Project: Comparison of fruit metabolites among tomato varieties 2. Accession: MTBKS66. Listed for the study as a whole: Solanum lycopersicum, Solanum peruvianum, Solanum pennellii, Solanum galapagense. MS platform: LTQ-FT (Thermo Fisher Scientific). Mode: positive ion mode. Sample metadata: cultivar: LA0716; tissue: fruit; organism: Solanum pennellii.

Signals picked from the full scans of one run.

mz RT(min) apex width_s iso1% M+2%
609.287 0.17 8.4e5 9 37 -
310.000 0.17 3.7e5 9 - -
235.181 0.19 2.5e5 8 - -
609.287 0.30 8.3e5 6 - -
310.000 0.30 3.4e5 6 - -
308.002 0.32 4.7e5 5 - -
235.181 0.35 2.5e5 15 - -
810.418 0.55 1.0e6 46 - -
235.181 0.55 3.5e5 17 13 -
311.996 0.55 1.8e5 54 - -
610.291 0.70 2.5e5 9 - -
308.001 0.78 7.1e5 26 - -
310.000 1.09 3.4e5 9 - -
610.290 1.09 3.0e5 12 - -
308.001 1.11 5.2e5 26 - -
235.181 1.11 3.0e5 8 2 -
235.181 1.37 2.7e5 41 7 -
310.000 1.39 3.7e5 11 - -
235.181 1.45 2.3e5 9 9 -
308.001 1.62 4.7e5 38 - -
610.289 1.62 3.3e5 8 - -
810.418 1.75 8.0e5 39 - -
235.181 1.75 2.6e5 8 15 -
308.001 1.78 5.0e5 15 10 14
609.288 1.85 1.2e6 11 34 -
810.931 1.85 6.9e5 14 53 -
310.000 1.85 4.9e5 9 11 29
308.003 1.85 4.8e5 11 - -
235.181 1.93 2.9e5 23 - -
810.431 1.98 5.3e5 6 - -
308.003 1.98 3.7e5 9 - -
310.000 1.98 3.7e5 6 - -
235.182 1.98 1.9e5 8 - -
235.181 2.04 2.9e5 9 - -
235.181 2.16 2.6e5 6 - -
308.001 2.21 6.3e5 18 10 84
610.287 2.21 4.6e5 28 - -
235.181 2.21 2.9e5 11 - -
311.996 2.21 1.9e5 12 - -
609.288 2.29 1.1e6 12 38 1
308.002 2.29 4.8e5 6 11 98
235.182 2.29 2.4e5 8 - -
235.181 2.52 2.7e5 14 14 -
235.181 2.85 2.7e5 11 13 -
310.000 3.03 3.4e5 8 - -
308.000 3.14 4.1e5 6 21 -
810.420 3.16 1.4e6 145 - -
308.001 3.16 8.2e5 57 11 92
610.286 3.16 6.2e5 52 - -
235.181 3.16 3.8e5 23 13 -
811.924 3.16 2.2e5 40 - -
311.995 3.16 2.2e5 25 - -
235.181 3.24 2.5e5 9 - -
235.181 3.93 2.9e5 14 - -
308.002 3.98 3.5e5 8 - -
310.000 3.98 3.2e5 11 - -
610.291 3.98 3.1e5 15 - -
235.181 4.09 2.9e5 11 13 -
609.287 4.11 8.6e5 8 - -
310.000 4.11 3.4e5 8 - -
235.181 4.21 2.4e5 6 - -
609.287 4.24 8.2e5 9 - -
810.428 4.24 5.5e5 9 - -
235.181 4.29 2.6e5 8 - -
235.181 4.37 2.5e5 5 - -
609.288 4.39 8.7e5 8 37 -
810.429 4.39 5.7e5 9 - -
310.000 4.39 3.6e5 17 13 31
308.001 4.47 5.1e5 40 - -
235.181 4.55 2.8e5 9 - -
610.291 4.57 3.6e5 6 - -
235.181 4.70 2.9e5 12 13 -
308.001 4.98 5.0e5 15 12 -
235.181 5.01 3.7e5 22 11 -
609.288 5.06 1.1e6 6 35 -
810.431 5.06 6.8e5 6 48 -
308.003 5.06 4.2e5 8 14 99
235.181 5.29 2.6e5 11 - -
609.288 5.42 8.8e5 9 37 -
308.003 5.42 3.8e5 8 - -
310.000 5.42 3.7e5 9 - -
810.427 5.47 6.2e5 8 87 -
235.181 5.58 2.8e5 46 14 -
308.001 5.79 4.5e5 28 - -
235.181 5.87 2.5e5 8 - -
609.288 5.92 9.1e5 7 35 -
810.429 5.92 5.9e5 8 84 -
308.003 5.92 3.7e5 8 12 100
235.183 6.14 6.6e5 10 - -
376.046 6.14 4.8e5 12 - -
326.116 6.23 5.3e5 8 - -
376.038 6.38 2.2e5 27 16 -
503.208 6.41 7.0e5 7 18 -
269.087 6.41 2.9e5 6 - -
269.087 6.43 2.7e5 13 - -
343.123 6.46 2.0e5 7 18 -
381.079 6.49 2.8e5 10 12 -
325.113 6.52 1.3e6 11 11 2
685.239 6.52 3.2e5 21 24 6
343.123 6.52 2.8e5 12 13 -
286.092 6.52 1.9e5 9 - -
1027.354 6.52 1.9e5 16 37 14
381.080 6.55 2.5e5 7 - -
138.055 6.67 2.6e5 9 - -
723.194 6.67 1.8e5 16 30 -
677.179 6.70 2.5e5 7 22 -
335.064 6.70 2.4e5 7 - -
593.191 6.70 2.1e5 8 27 -
381.079 6.79 2.1e5 9 - -
378.035 6.82 2.3e5 40 - -
255.097 6.90 2.9e5 8 14 -
193.071 6.90 2.9e5 6 - -
256.082 6.93 2.6e5 4 - -
193.071 6.93 2.1e5 8 - -
244.093 6.95 1.0e6 6 - -
607.208 6.95 2.1e5 8 - -
308.091 6.97 9.1e5 6 - -
268.104 7.00 2.0e5 8 - -
609.279 7.41 3.7e5 191 35 6
230.990 7.63 1.9e5 26 7 9
234.061 8.19 2.7e5 25 9 -
234.061 8.28 2.7e5 27 9 -
308.091 9.99 7.6e5 5 - -
234.061 10.20 5.2e5 13 8 -
193.034 10.20 2.1e5 12 7 -
310.212 11.43 1.9e5 8 16 -
286.103 11.73 2.5e5 6 10 -
245.077 11.73 2.0e5 5 - -
167.136 12.13 1.0e6 7 12 -
167.637 12.13 2.4e5 5 - -
268.103 12.15 1.5e6 4 12 -
333.264 12.15 1.0e6 5 - -
339.154 12.15 8.6e5 5 19 -
268.104 12.18 1.6e6 4 11 -
173.128 12.22 1.9e5 7 - -
284.098 12.44 2.7e6 6 10 -
567.190 12.47 2.8e5 5 20 -
284.099 12.49 1.3e6 6 20 -
185.165 12.49 4.5e5 4 - -
235.180 12.96 2.0e5 32 - -
609.280 13.02 3.9e5 368 - -
235.180 13.05 2.2e5 22 16 -
235.180 13.65 2.3e5 46 - -
235.181 13.70 2.3e5 8 - -
251.139 13.89 5.2e5 7 15 -
235.180 14.25 2.4e5 41 - -
235.181 14.38 2.3e5 11 - -
284.197 14.54 4.1e5 9 14 -
266.664 14.56 8.5e5 4 16 -
266.162 14.58 3.4e6 5 29 -
531.317 14.58 1.3e6 5 28 -
235.180 14.76 2.5e5 12 16 -
235.180 14.83 2.4e5 6 17 -
284.197 14.86 2.6e5 11 15 -
376.038 14.88 3.2e5 288 - -
378.035 15.06 3.4e5 366 - -
235.180 15.06 2.7e5 26 14 -
810.413 15.32 2.1e5 358 - -
235.181 15.35 2.4e5 11 16 -
394.164 15.38 2.0e5 9 14 -
376.039 15.48 3.1e5 7 - -
254.186 15.51 2.0e5 7 - -
405.175 15.53 2.9e5 10 16 -
390.167 15.56 2.1e5 8 39 -
660.170 15.77 4.3e5 8 25 -
235.181 15.77 2.5e5 15 20 -
265.155 15.80 3.8e5 8 14 -
810.915 15.80 2.0e5 358 16 -
235.180 15.83 3.0e5 14 16 -
235.180 15.91 2.8e5 29 - -
235.181 16.08 2.6e5 10 - -
636.313 16.11 5.6e5 8 33 5
517.155 16.17 4.2e5 9 21 -
325.149 16.30 4.0e5 6 13 -
376.038 16.33 3.5e5 46 15 102
240.171 16.39 1.9e5 7 - -
689.230 16.42 6.3e5 9 30 -
345.118 16.42 4.7e5 9 14 -
549.209 16.42 3.7e5 9 23 -
235.181 16.42 3.0e5 22 - -
445.207 16.49 2.3e5 8 18 -
177.167 16.59 2.0e5 5 20 -
810.414 16.62 2.1e5 21 36 -
235.181 16.72 2.8e5 9 15 -
177.166 16.75 3.4e5 12 - -
177.669 16.77 4.2e5 6 - -
177.167 16.80 3.1e6 7 23 -
278.706 16.80 2.4e5 4 25 -
177.167 16.82 3.0e6 8 24 -
353.327 16.82 1.9e6 7 21 -
204.086 16.84 3.1e5 8 - -
339.238 16.87 2.6e5 7 - -
177.669 16.89 2.0e5 7 - -
178.175 16.91 3.3e5 4 - -
235.181 16.96 2.9e5 22 - -
689.230 16.99 1.0e6 7 34 -
378.035 16.99 2.9e5 20 - -
345.118 16.99 2.8e5 8 - -
474.259 17.11 2.4e7 9 21 2
351.129 17.13 3.6e5 9 13 -
428.223 17.25 2.0e5 4 - -
249.160 17.28 1.4e6 6 30 -
408.180 17.30 2.7e5 7 - -
249.160 17.32 3.6e5 4 - -
235.181 17.32 2.9e5 16 - -
355.103 17.32 2.1e5 6 15 -
357.118 17.40 4.2e5 9 16 -
378.035 17.54 3.3e5 28 - -
235.181 17.54 2.9e5 21 15 -
235.181 17.73 2.9e5 18 - -
355.102 17.76 8.5e6 7 - -
378.035 17.76 3.3e5 31 15 -
355.102 17.84 1.0e7 8 12 1
356.103 17.84 2.5e5 13 30 -
355.103 18.05 4.1e5 7 - -
235.181 18.13 3.0e5 24 15 -
351.129 18.29 2.4e5 9 - -
378.035 18.35 3.5e5 49 - -
472.245 18.38 2.3e5 7 24 -
707.183 18.41 2.0e5 18 32 -
235.181 18.50 3.0e5 20 14 -
376.038 18.53 3.6e5 109 - -
355.103 18.56 1.4e6 9 15 1
709.200 18.56 4.6e5 9 28 -
355.099 18.59 1.9e5 9 16 8
420.223 18.62 5.0e5 11 16 -
387.202 18.65 1.5e6 7 20 1
609.283 18.80 3.1e5 23 33 7
235.181 18.83 3.2e5 16 - -
810.418 18.83 2.0e5 23 81 -
693.350 18.88 9.1e5 9 39 -
348.689 18.98 6.5e5 7 - -
695.365 19.00 3.1e7 7 33 6
695.352 19.00 4.1e6 7 43 15
743.207 19.05 4.0e6 8 36 9
743.223 19.07 1.9e5 10 - -
235.181 19.16 2.9e5 7 16 -
378.036 19.26 3.5e5 28 3 2
527.167 19.26 1.9e5 9 26 -
693.351 19.29 3.5e5 9 36 -
609.283 19.37 3.3e5 37 - -
420.223 19.39 2.9e5 12 20 -
169.152 19.48 8.7e5 7 21 -
296.270 19.48 4.7e5 7 - -
189.665 19.48 2.8e5 7 - -
525.779 19.51 1.1e6 7 55 -
1050.555 19.51 9.2e5 7 54 18
594.402 19.51 8.1e5 7 33 -
635.810 19.54 6.4e5 7 59 -
814.464 19.54 5.1e5 7 45 -
533.777 19.57 6.3e5 8 43 -
610.399 19.57 2.9e5 6 - -
378.036 19.64 3.5e5 19 - -
553.776 19.67 7.1e5 8 55 -
650.395 19.67 6.6e5 8 35 -
468.764 19.67 3.4e5 6 32 -
828.446 19.71 1.3e6 13 42 -
457.157 19.71 3.3e5 24 19 -
235.181 19.71 3.3e5 34 - -
562.782 19.71 2.3e5 10 57 -
642.804 19.74 1.2e6 6 60 -
1285.615 19.74 1.1e6 6 - -
543.299 19.74 6.7e5 8 47 -
534.788 19.78 8.1e6 8 57 -
612.417 19.78 3.6e6 8 37 -
1068.582 19.78 3.1e6 7 60 -
534.781 19.78 1.8e6 7 8 -
453.759 19.78 6.2e5 7 - -
1068.552 19.78 4.9e5 15 - -
450.363 19.78 4.0e5 8 12 -
619.217 19.78 2.3e5 16 - -
562.786 19.81 3.0e5 16 72 -
525.779 19.85 3.2e5 12 - -
668.411 19.85 2.6e5 16 - -
595.413 19.88 3.6e5 12 - -
726.387 19.88 2.6e5 10 - -
554.785 19.91 5.6e6 8 56 -
652.412 19.91 4.2e6 8 41 5
1108.575 19.91 3.8e6 8 63 18
457.160 19.91 1.1e6 14 9 -
555.279 19.91 3.4e5 6 - -
1109.086 19.91 3.1e5 6 - -
473.760 19.91 2.1e5 6 - -
976.532 19.98 2.5e5 8 - -
920.533 20.01 6.1e5 7 - -
235.181 20.01 3.3e5 27 - -
902.524 20.04 3.9e5 9 - -
611.164 20.10 6.6e6 8 27 5
1050.564 20.10 5.1e6 8 58 19
525.781 20.10 4.5e6 8 54 -
594.405 20.10 3.6e6 8 38 6
830.868 20.10 8.4e5 8 76 -
701.045 20.10 6.0e5 7 - -
1051.073 20.10 4.8e5 7 - -
756.466 20.10 2.1e5 8 36 -
1050.537 20.13 5.1e5 11 44 20
432.351 20.13 3.9e5 7 13 -
594.390 20.13 2.0e5 10 59 -
525.771 20.15 3.5e5 12 - -
534.297 20.15 2.5e5 12 41 -
533.261 20.18 4.6e5 7 19 -
535.278 20.18 2.2e5 7 - -
1034.565 20.21 3.3e5 7 49 -
902.516 20.24 6.8e5 7 49 -
450.141 20.24 2.4e5 7 16 -
609.285 20.33 2.5e5 16 34 7
740.462 20.33 2.4e5 9 31 6
576.392 20.39 4.8e5 7 - -
516.774 20.39 4.7e5 7 49 -
553.776 20.42 8.8e5 7 63 -
1106.551 20.42 8.6e5 7 59 -
650.394 20.42 8.0e5 7 32 -
235.181 20.45 3.6e5 28 13 -
376.040 20.45 3.4e5 52 - -
609.288 20.45 2.8e5 28 31 -
525.781 20.51 1.6e6 7 44 -
457.157 20.51 4.6e5 14 22 -
555.285 20.51 3.1e5 5 - -
534.298 20.51 1.9e5 5 46 -
594.407 20.54 1.6e6 7 27 -
1050.567 20.54 1.4e6 7 74 19
517.785 20.57 3.4e6 7 55 -
578.410 20.57 3.2e6 7 36 -
1052.582 20.57 2.5e6 6 59 -
1034.579 20.57 5.4e5 7 42 -
561.777 20.57 5.1e5 7 - -
517.778 20.57 4.9e5 7 13 -
1122.559 20.57 2.6e5 9 - -
666.396 20.57 2.6e5 7 - -
295.104 20.57 2.1e5 11 - -
720.048 20.57 2.0e5 7 - -
562.783 20.60 4.0e5 7 21 -
563.301 20.63 4.4e5 7 37 -
715.050 20.63 2.7e5 6 - -
554.785 20.66 7.1e6 7 60 -
652.413 20.66 5.5e6 7 37 5
1108.576 20.66 5.4e6 7 77 -
739.383 20.66 2.2e6 5 114 -
457.160 20.66 1.4e6 13 13 -
554.777 20.66 1.1e6 11 47 -
1110.094 20.66 5.8e5 6 - -
473.760 20.66 4.4e5 6 47 -
490.359 20.66 4.1e5 7 - -
744.714 20.66 2.8e5 7 106 -
946.524 20.66 2.7e5 7 - -
814.475 20.66 2.1e5 7 - -
555.792 20.69 6.4e6 7 52 -
1111.099 20.69 1.1e6 6 161 -
556.289 20.69 6.4e5 7 - -
619.217 20.69 2.4e5 15 - -
560.770 20.69 2.2e5 6 - -
636.418 20.72 2.0e6 9 34 -
654.431 20.72 1.0e6 8 36 -
562.785 20.72 5.1e5 14 16 -
564.811 20.72 3.1e5 8 - -
1112.604 20.72 2.5e5 8 - -
976.530 20.72 2.4e5 6 - -
960.530 20.75 6.8e5 8 52 12
668.408 20.75 3.1e5 25 25 -
378.037 20.86 3.8e5 16 - -
376.040 20.86 3.5e5 14 - -
268.203 20.92 2.1e5 9 - -
570.288 20.92 2.1e5 8 60 -
561.774 20.95 5.9e6 8 62 -
1122.551 20.95 5.8e6 8 66 20
666.391 20.95 4.7e6 8 40 5
748.703 20.95 2.8e6 8 121 -
561.765 20.95 9.8e5 9 62 -
457.160 20.95 7.5e5 8 - -
1124.064 20.95 3.4e5 8 - -
960.499 20.95 2.1e5 8 - -
555.794 20.98 2.8e5 8 - -
974.502 21.05 2.9e5 5 - -
595.168 21.11 2.5e5 8 - -
376.039 21.21 3.6e5 54 14 109
609.283 21.21 3.2e5 44 31 -
810.420 21.21 1.9e5 46 81 -
235.181 21.23 3.6e5 15 - -
1032.542 21.29 2.3e6 8 55 19
576.391 21.29 7.8e5 8 28 4
516.774 21.29 7.1e5 8 47 -
1032.507 21.29 2.9e5 10 45 -
505.135 21.37 5.8e5 9 21 -
427.197 21.37 4.3e5 7 18 -
182.190 21.47 3.1e5 8 13 -
371.207 21.63 9.5e5 7 17 -
235.181 21.63 3.4e5 25 - -
1062.556 21.66 3.3e5 7 46 14
507.152 21.69 5.6e5 7 20 -
531.781 21.69 2.0e5 9 19 -
1090.557 21.75 2.4e6 7 62 20
545.778 21.75 2.1e6 7 70 -
634.399 21.75 1.9e6 7 37 -
935.497 21.75 2.0e5 7 32 -
376.041 21.78 2.5e5 10 - -
942.523 21.78 2.4e5 10 44 -
609.289 21.78 2.1e5 14 36 -
1122.587 21.81 4.3e5 5 47 -
562.295 21.81 2.7e5 7 - -
517.275 21.84 1.8e6 13 101 -
